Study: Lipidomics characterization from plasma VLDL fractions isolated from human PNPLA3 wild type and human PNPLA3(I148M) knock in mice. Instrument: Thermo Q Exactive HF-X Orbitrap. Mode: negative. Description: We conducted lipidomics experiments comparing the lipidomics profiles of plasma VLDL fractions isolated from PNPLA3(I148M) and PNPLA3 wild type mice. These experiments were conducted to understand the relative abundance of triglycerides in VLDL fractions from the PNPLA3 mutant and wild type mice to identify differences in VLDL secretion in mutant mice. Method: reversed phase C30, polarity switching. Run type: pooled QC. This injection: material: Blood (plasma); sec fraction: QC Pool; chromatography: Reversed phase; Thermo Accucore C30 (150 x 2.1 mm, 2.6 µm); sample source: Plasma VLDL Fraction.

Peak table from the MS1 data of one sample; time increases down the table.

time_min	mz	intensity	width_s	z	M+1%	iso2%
23.06	540.5087	2.6e4	39	-	-	-
23.06	525.4521	2.3e4	15	-	-	-
23.06	585.4559	2.3e4	5	-	-	-
23.07	598.5316	2.6e4	5	-	-	-
23.07	828.6236	2.3e4	16	-	-	-
23.07	336.9685	2.2e4	6	-	-	-
23.07	731.4958	2.1e4	3	-	-	-
23.08	250.1178	2.6e4	10	-	-	-
23.08	247.8363	2.4e4	5	-	-	-
23.08	757.6465	2.3e4	6	-	-	-
23.08	873.9016	2.2e4	5	-	-	-
23.08	207.9894	2.2e4	11	-	-	-
23.09	501.4158	2.5e4	40	-	-	-
23.09	751.7020	2.5e4	6	-	-	-
23.09	419.0510	4.3e4	129	-	-	-
23.09	432.9837	2.9e4	9	-	-	-
23.09	798.7467	2.4e4	4	-	-	-
23.10	451.4160	2.9e4	80	-	-	-
23.10	684.6598	2.6e4	15	-	-	-
23.10	818.8420	2.2e4	4	-	-	-
23.10	534.9286	2.1e4	16	-	-	-
23.11	553.4265	2.7e4	6	-	-	-
23.11	316.9088	2.3e4	27	-	-	-
23.11	213.1130	2.1e4	2	-	-	-
23.12	605.4285	2.3e4	3	-	-	-
23.12	549.5256	2.3e4	14	-	-	-
23.12	539.4501	2.2e4	9	-	-	-
23.12	553.5214	2.0e4	7	-	-	-
23.13	404.0945	3.2e4	170	-	-	-
23.13	257.0519	2.7e4	15	-	-	-
23.13	309.1712	3.5e4	120	-	-	-
23.13	497.4850	2.6e4	44	-	-	-
23.13	715.5011	2.4e4	33	-	-	-
23.13	568.5402	2.3e4	14	-	-	-
23.13	597.4910	2.1e4	5	-	-	-
23.14	332.9221	2.3e4	15	-	-	-
23.15	667.6271	2.4e4	5	-	-	-
23.15	447.0643	2.3e4	5	-	-	-
23.15	427.4067	2.2e4	5	-	-	-
23.15	264.9344	2.2e4	11	-	-	-
23.16	593.4953	2.7e4	26	-	-	-
23.16	718.6110	2.5e4	16	-	-	-
23.16	814.6008	2.2e4	7	-	-	-
23.16	701.6157	2.8e4	53	-	-	-
23.16	427.3794	2.7e4	21	-	-	-
23.16	541.4286	2.6e4	19	-	-	-
23.16	608.4921	2.2e4	6	-	-	-
23.16	519.3824	2.0e4	2	-	-	-
23.17	378.1535	2.1e4	4	-	-	-
23.18	601.4870	3.0e4	23	-	-	-
23.18	629.4436	2.8e4	20	-	-	-
23.18	542.4878	2.3e4	14	-	-	-
23.19	612.5667	2.6e4	3	-	-	-
23.19	731.4954	2.4e4	5	-	-	-
23.19	338.1975	2.4e4	18	-	-	-
23.20	481.3322	3.0e4	34	-	-	-
23.20	561.4552	2.7e4	4	-	-	-
23.20	497.4208	2.2e4	8	-	-	-
23.20	533.4704	2.2e4	3	-	-	-
23.21	665.6270	3.0e4	23	-	-	-
23.21	441.4224	2.3e4	11	-	-	-
23.22	573.4557	3.1e4	112	-	-	-
23.22	203.9407	2.1e4	4	-	-	-
23.23	332.9220	2.5e4	2	-	-	-
23.23	592.4517	2.3e4	19	-	-	-
23.23	493.4630	4.2e4	120	-	-	-
23.24	657.4750	3.2e4	59	-	-	-
23.24	779.7347	2.4e4	6	-	-	-
23.24	570.8249	2.1e4	7	-	-	-
23.25	483.4695	3.4e4	143	-	-	-
23.25	605.4287	2.2e4	5	-	-	-
23.26	474.9073	3.3e4	191	-	-	-
23.26	760.5853	2.7e4	26	-	-	-
23.26	557.4810	2.6e4	8	-	-	-
23.26	207.9894	2.4e4	6	-	-	-
23.26	539.4501	2.3e4	3	-	-	-
23.26	535.5101	2.2e4	4	-	-	-
23.26	675.4339	2.2e4	5	-	-	-
23.27	474.2862	4.0e4	196	-	-	-
23.27	498.4430	3.8e4	159	-	-	-
23.27	539.4865	3.5e4	110	-	-	-
23.27	505.4397	2.9e4	121	-	-	-
23.27	610.5675	2.7e4	42	-	-	-
23.27	633.4605	2.6e4	25	-	-	-
23.27	325.9557	2.4e4	16	-	-	-
23.27	671.5657	2.3e4	11	-	-	-
23.27	423.3847	2.3e4	6	-	-	-
23.27	275.9385	2.2e4	19	-	-	-
23.27	678.6857	2.7e4	34	-	-	-
23.27	831.8546	2.7e4	38	-	-	-
23.27	269.2125	2.3e4	12	-	-	-
23.27	663.5498	2.2e4	12	-	-	-
23.27	728.6034	2.0e4	3	-	-	-
23.28	257.9681	2.4e4	15	-	-	-
23.28	653.6095	2.4e4	9	-	-	-
23.28	288.1401	2.2e4	10	-	-	-
23.29	511.4370	2.5e4	8	-	-	-
23.30	332.9221	2.2e4	5	-	-	-
23.30	703.6199	2.1e4	3	-	-	-
23.31	201.1491	4.2e4	188	-	-	-
23.31	731.4962	2.4e4	15	-	-	-
23.31	348.9630	2.3e4	11	-	-	-
23.31	539.4680	2.2e4	5	-	-	-
23.31	240.0590	2.1e4	10	-	-	-
23.31	570.5000	2.7e4	18	-	-	-
23.31	828.6235	2.5e4	12	-	-	-
23.31	585.4558	2.3e4	10	-	-	-
23.31	818.8428	2.3e4	7	-	-	-
23.31	427.4064	2.3e4	11	-	-	-
23.31	201.1128	2.2e4	15	-	-	-
23.31	323.9407	2.1e4	5	-	-	-
23.32	215.1650	4.2e4	285	-	-	-
23.33	640.5775	3.9e4	120	-	-	-
23.33	684.6051	2.3e4	12	-	-	-
23.34	540.8330	2.4e4	10	-	-	-
23.34	845.8705	2.4e4	23	-	-	-
23.34	638.5995	2.1e4	13	-	-	-
23.35	723.6703	3.0e4	8	-	-	-
23.35	570.8250	2.1e4	2	-	-	-
23.36	349.8749	2.3e4	14	-	-	-
23.36	257.9681	2.1e4	15	-	-	-
23.37	211.0461	3.1e4	149	-	-	-
23.38	693.6575	2.4e4	11	-	-	-
23.38	655.1598	2.1e4	5	-	-	-
23.38	214.5331	2.8e4	23	-	-	-
23.38	605.4286	2.8e4	10	-	-	-
23.38	612.5667	2.6e4	11	-	-	-
23.38	461.1596	2.4e4	38	-	-	-
23.38	549.4114	2.1e4	3	-	-	-
23.38	690.5705	2.1e4	9	-	-	-
23.39	718.5743	3.2e4	154	-	-	-
23.39	542.4877	2.6e4	4	-	-	-
23.39	257.0519	2.5e4	9	-	-	-
23.39	427.3794	2.3e4	15	-	-	-
23.39	483.9611	2.2e4	6	-	-	-
23.41	542.4689	3.8e4	145	-	-	-
23.41	247.1047	2.2e4	21	-	-	-
23.41	325.9557	2.1e4	8	-	-	-
23.41	773.6441	2.0e4	5	-	-	-
23.41	568.8896	2.5e4	24	-	-	-
23.41	859.8867	2.3e4	6	-	-	-
23.42	525.4522	2.3e4	18	-	-	-
23.42	557.4809	2.2e4	3	-	-	-
23.42	879.8749	2.1e4	13	-	-	-
23.43	561.4547	3.1e4	9	-	-	-
23.43	226.0072	2.2e4	8	-	-	-
23.44	667.6271	2.8e4	3	-	-	-
23.45	655.1599	2.5e4	6	-	-	-
23.45	963.9700	2.1e4	2	-	-	-
23.46	668.6099	3.3e4	61	-	-	-
23.46	601.4880	2.8e4	9	-	-	-
23.46	525.4899	2.5e4	19	-	-	-
23.46	620.5292	2.5e4	18	-	-	-
23.46	313.1750	2.4e4	16	-	-	-
23.46	257.0519	2.3e4	7	-	-	-
23.46	496.8497	2.2e4	21	-	-	-
23.47	723.6704	2.9e4	7	-	-	-
23.47	267.0682	2.7e4	11	-	-	-
23.47	269.2125	2.5e4	9	-	-	-
23.48	718.6118	2.6e4	10	-	-	-
23.48	271.0134	2.5e4	40	-	-	-
23.48	450.9935	2.3e4	38	-	-	-
23.48	394.1752	2.1e4	7	-	-	-
23.50	684.6053	2.4e4	5	-	-	-
23.51	703.6200	2.2e4	4	-	-	-
23.52	539.4500	2.3e4	7	-	-	-
23.52	616.5055	2.2e4	6	-	-	-
23.52	570.5004	2.1e4	4	-	-	-
23.52	608.4921	2.1e4	3	-	-	-
23.52	656.5742	3.5e4	110	-	-	-
23.52	685.5066	2.4e4	9	-	-	-
23.52	215.1286	2.3e4	4	-	-	-
23.52	907.9069	2.2e4	15	-	-	-
23.53	288.1400	2.8e4	35	-	-	-
23.53	707.6931	2.2e4	3	-	-	-
23.54	296.8903	2.3e4	24	-	-	-
23.54	557.4814	2.1e4	6	-	-	-
23.55	401.9257	2.8e4	40	-	-	-
23.55	511.4369	2.6e4	19	-	-	-
23.55	348.9628	2.3e4	9	-	-	-
23.55	336.9683	2.2e4	8	-	-	-
23.55	671.5650	2.1e4	3	-	-	-
23.56	663.5499	2.1e4	4	-	-	-
23.56	201.1128	2.1e4	9	-	-	-
23.57	441.4223	2.7e4	15	-	-	-
23.57	592.4515	2.2e4	7	-	-	-
23.57	503.4304	2.2e4	4	-	-	-
23.57	427.4066	2.1e4	8	-	-	-
23.58	881.8367	2.5e4	22	-	-	-
23.58	325.9556	2.4e4	11	-	-	-
23.59	770.7147	2.6e4	22	-	-	-
23.59	567.5178	2.6e4	6	-	-	-
23.59	692.7013	2.2e4	3	-	-	-
23.59	271.2281	5.0e4	319	-	-	-
23.59	422.9363	4.0e4	180	-	-	-
23.59	447.1437	3.9e4	145	-	-	-
23.59	572.8221	3.6e4	192	-	-	-
23.59	269.2124	2.1e4	3	-	-	-
23.60	663.5493	2.1e4	2	-	-	-
23.61	653.6099	2.5e4	5	-	-	-
23.62	302.5986	2.7e4	13	-	-	-
23.62	655.1598	2.5e4	14	-	-	-
23.62	731.4960	2.2e4	9	-	-	-
23.63	540.8329	2.2e4	24	-	-	-
23.63	348.9627	2.4e4	4	-	-	-
23.63	751.7036	2.2e4	13	-	-	-
23.64	845.8700	2.4e4	19	-	-	-
23.65	601.4875	2.5e4	3	-	-	-
23.65	671.5659	2.2e4	5	-	-	-
23.65	690.5694	2.2e4	8	-	-	-
23.65	472.3907	2.2e4	9	-	-	-
23.65	555.8767	2.2e4	3	-	-	-
23.66	394.1751	2.4e4	20	-	-	-
23.66	345.9228	2.4e4	5	-	-	-
23.66	684.6600	2.1e4	9	-	-	-
23.67	748.6171	4.4e4	166	-	-	-
23.67	461.1595	2.5e4	15	-	-	-
23.67	447.0641	2.4e4	6	-	-	-
23.67	316.9087	2.4e4	19	-	-	-
23.67	327.2906	3.7e4	75	-	-	-
23.67	214.5308	2.6e4	5	-	-	-
23.67	828.6238	2.4e4	13	-	-	-
23.67	338.1976	2.1e4	5	-	-	-
23.68	355.3221	4.8e4	147	-	-	-
23.68	539.8643	2.2e4	3	-	-	-
23.69	585.4556	2.3e4	3	-	-	-
23.69	525.4897	2.3e4	6	-	-	-
23.69	507.4784	2.3e4	6	-	-	-
23.69	503.4309	2.2e4	7	-	-	-
23.69	526.8165	2.2e4	8	-	-	-
23.70	639.5961	3.9e4	51	-	-	-
23.70	648.5143	2.8e4	24	-	-	-
23.70	479.3721	2.3e4	6	-	-	-
23.70	760.5854	3.0e4	31	-	-	-
23.70	714.6231	2.6e4	29	-	-	-
23.71	303.8866	3.7e4	333	-	-	-
23.71	620.5291	2.5e4	9	-	-	-
23.71	706.7173	2.2e4	7	-	-	-
23.71	539.4499	2.2e4	6	-	-	-
23.72	448.9964	3.0e4	157	-	-	-
23.72	663.5502	2.6e4	16	-	-	-
23.72	592.4514	2.6e4	5	-	-	-
23.72	496.8497	2.3e4	5	-	-	-
23.72	446.9061	2.1e4	5	-	-	-
23.73	308.9164	3.6e4	144	-	-	-
23.73	501.4157	2.9e4	26	-	-	-
23.73	739.6649	2.6e4	46	-	-	-
23.73	213.1129	2.1e4	8	-	-	-
23.74	625.5791	3.0e4	99	-	-	-
23.74	497.4210	2.3e4	16	-	-	-
23.74	267.0681	2.6e4	18	-	-	-
23.74	761.7765	2.4e4	15	-	-	-
23.74	601.4875	2.3e4	3	-	-	-
23.75	542.4874	2.7e4	23	-	-	-
23.76	561.4560	2.2e4	8	-	-	-
23.76	557.9169	2.1e4	9	-	-	-
23.76	206.9421	2.1e4	4	-	-	-
23.77	525.4898	2.4e4	11	-	-	-
23.77	539.5318	2.3e4	25	-	-	-
23.77	407.1875	3.3e4	116	-	-	-
23.77	280.9752	3.1e4	94	-	-	-
23.77	539.4680	2.4e4	31	-	-	-
23.77	223.9844	2.3e4	33	-	-	-
23.77	828.6236	2.2e4	8	-	-	-
23.78	565.4631	4.1e4	80	-	-	-
23.78	247.1047	3.2e4	38	-	-	-
23.78	214.5295	2.6e4	11	-	-	-
23.79	240.0589	2.4e4	9	-	-	-
23.79	557.4808	2.2e4	10	-	-	-
23.79	349.8749	2.1e4	16	-	-	-
23.79	436.9512	2.1e4	4	-	-	-
23.80	336.9683	2.3e4	5	-	-	-
23.81	612.5669	3.1e4	14	-	-	-
23.81	549.5256	2.8e4	51	-	-	-
23.81	585.4559	2.8e4	4	-	-	-
23.81	653.6096	2.7e4	15	-	-	-
23.81	679.6613	2.6e4	34	-	-	-
23.81	427.3794	2.3e4	11	-	-	-
23.81	564.8955	2.2e4	10	-	-	-
23.81	590.8318	2.8e4	16	-	-	-
23.81	462.8884	2.4e4	7	-	-	-
23.81	275.9383	2.2e4	6	-	-	-
23.82	629.4435	3.0e4	106	-	-	-
23.82	701.6155	3.0e4	49	-	-	-
23.82	296.8904	2.5e4	6	-	-	-
23.83	341.3062	4.9e4	148	-	-	-
23.83	570.5002	2.8e4	17	-	-	-
23.83	376.9036	2.6e4	4	-	-	-
23.84	720.5902	5.5e4	191	-	-	-
23.84	742.6837	3.2e4	121	-	-	-
23.84	781.5303	2.4e4	7	-	-	-
23.84	257.9681	2.1e4	11	-	-	-
23.84	214.5341	2.5e4	4	-	-	-
23.84	770.7147	2.4e4	11	-	-	-
23.84	577.4429	2.4e4	18	-	-	-
23.85	432.9837	3.1e4	83	-	-	-
23.85	655.1600	2.2e4	6	-	-	-
23.86	471.9422	3.2e4	137	-	-	-
23.86	507.4784	2.5e4	11	-	-	-
23.86	553.4833	2.1e4	7	-	-	-
23.87	597.5269	4.6e4	23	-	-	-
23.87	803.8230	2.3e4	5	-	-	-
23.87	206.9421	2.3e4	4	-	-	-
23.88	715.5010	2.8e4	18	-	-	-
23.88	684.6597	2.7e4	28	-	-	-
23.88	789.8080	2.6e4	11	-	-	-
23.88	450.9935	2.1e4	13	-	-	-
23.89	348.9629	2.4e4	8	-	-	-
23.90	674.5785	4.2e4	97	-	-	-
23.90	577.4818	3.4e4	154	-	-	-
23.90	661.5278	2.7e4	25	-	-	-
23.90	693.6578	2.6e4	21	-	-	-
23.90	257.0518	2.5e4	12	-	-	-
23.90	436.9514	2.3e4	6	-	-	-
23.91	510.8834	2.2e4	7	-	-	-
23.91	496.8495	2.1e4	8	-	-	-
23.92	283.2644	3.2e4	21	-	-	-
23.92	712.6916	2.4e4	4	-	-	-
23.92	744.6384	2.3e4	14	-	-	-
23.92	455.4383	3.4e4	288	-	-	-
23.92	588.4747	3.2e4	115	-	-	-
23.93	696.6416	2.7e4	9	-	-	-
23.93	703.6195	2.2e4	5	-	-	-
23.93	500.4215	2.0e4	4	-	-	-
23.94	376.9039	2.5e4	4	-	-	-
23.95	620.5289	2.9e4	20	-	-	-
23.95	561.4558	2.1e4	4	-	-	-
23.95	831.8549	2.1e4	7	-	-	-
23.96	414.9846	2.9e4	120	-	-	-
23.97	280.9455	2.5e4	44	-	-	-
23.97	525.4522	2.4e4	10	-	-	-
23.98	370.3410	2.9e4	118	-	-	-
23.99	544.4482	4.5e4	153	-	-	-
23.99	678.6856	2.6e4	36	-	-	-
23.99	264.9346	2.5e4	51	-	-	-
23.99	497.4851	2.7e4	29	-	-	-
23.99	570.8250	2.7e4	30	-	-	-
24.00	723.6701	3.7e4	81	-	-	-
24.00	349.8749	2.4e4	8	-	-	-
24.01	679.6614	2.6e4	11	-	-	-
24.01	789.8084	2.3e4	9	-	-	-
24.01	751.7026	2.0e4	4	-	-	-
24.02	296.8904	2.7e4	27	-	-	-
24.02	761.7760	2.5e4	6	-	-	-
24.02	564.8953	2.4e4	25	-	-	-
24.02	537.4332	3.5e4	165	-	-	-
24.02	684.6054	2.9e4	39	-	-	-
24.02	540.5088	2.4e4	25	-	-	-
24.02	585.4561	2.0e4	3	-	-	-
24.03	840.6222	4.8e4	71	-	-	-
24.03	570.5000	2.7e4	11	-	-	-
24.03	302.5983	2.6e4	3	-	-	-
24.03	447.0643	2.5e4	27	-	-	-
24.03	269.2125	2.4e4	16	-	-	-
24.03	845.8694	2.1e4	6	-	-	-
24.03	707.6925	2.1e4	4	-	-	-
24.03	534.9286	2.0e4	8	-	-	-
24.04	711.6332	3.6e4	114	-	-	-
24.04	214.5317	2.8e4	7	-	-	-
24.04	497.4210	2.3e4	14	-	-	-
24.04	539.4681	2.3e4	19	-	-	-
24.04	369.1274	2.3e4	23	-	-	-
24.04	206.9421	2.2e4	5	-	-	-
24.04	557.9170	2.2e4	4	-	-	-
24.05	648.5144	2.8e4	65	-	-	-
24.05	443.3562	2.4e4	4	-	-	-
24.05	814.6013	2.1e4	6	-	-	-
24.06	653.6099	2.6e4	5	-	-	-
24.06	462.3229	5.5e4	76	-	-	-
24.06	633.4606	2.7e4	42	-	-	-
24.06	567.4808	2.3e4	8	-	-	-
24.06	201.1128	2.3e4	3	-	-	-
24.06	213.1130	2.1e4	3	-	-	-
24.07	427.4067	2.2e4	9	-	-	-
24.08	532.9314	3.6e4	194	-	-	-
24.08	612.5670	3.1e4	11	-	-	-
24.08	661.5279	2.6e4	3	-	-	-
24.08	739.6649	2.4e4	8	-	-	-
24.08	267.0681	2.2e4	8	-	-	-
24.08	553.4263	2.0e4	3	-	-	-
24.09	668.6098	2.7e4	14	-	-	-
24.09	664.6703	2.5e4	20	-	-	-
24.09	501.4158	3.5e4	58	-	-	-
24.09	693.6575	2.2e4	12	-	-	-
24.10	493.3877	3.6e4	124	-	-	-
24.10	338.1976	2.6e4	9	-	-	-
24.10	325.9557	2.5e4	25	-	-	-
24.10	542.4873	2.5e4	22	-	-	-
24.10	557.4812	2.2e4	6	-	-	-
24.11	533.4713	2.6e4	5	-	-	-
24.12	667.6266	3.8e4	26	-	-	-
24.12	302.5991	2.4e4	8	-	-	-
24.12	671.5656	2.4e4	10	-	-	-
24.13	825.7742	2.3e4	31	-	-	-
24.13	509.4585	2.3e4	12	-	-	-
24.13	760.5853	3.7e4	55	-	-	-
24.13	715.5013	3.1e4	30	-	-	-
24.13	511.4369	2.4e4	15	-	-	-
24.13	557.9170	2.3e4	16	-	-	-
24.13	496.8497	2.3e4	9	-	-	-
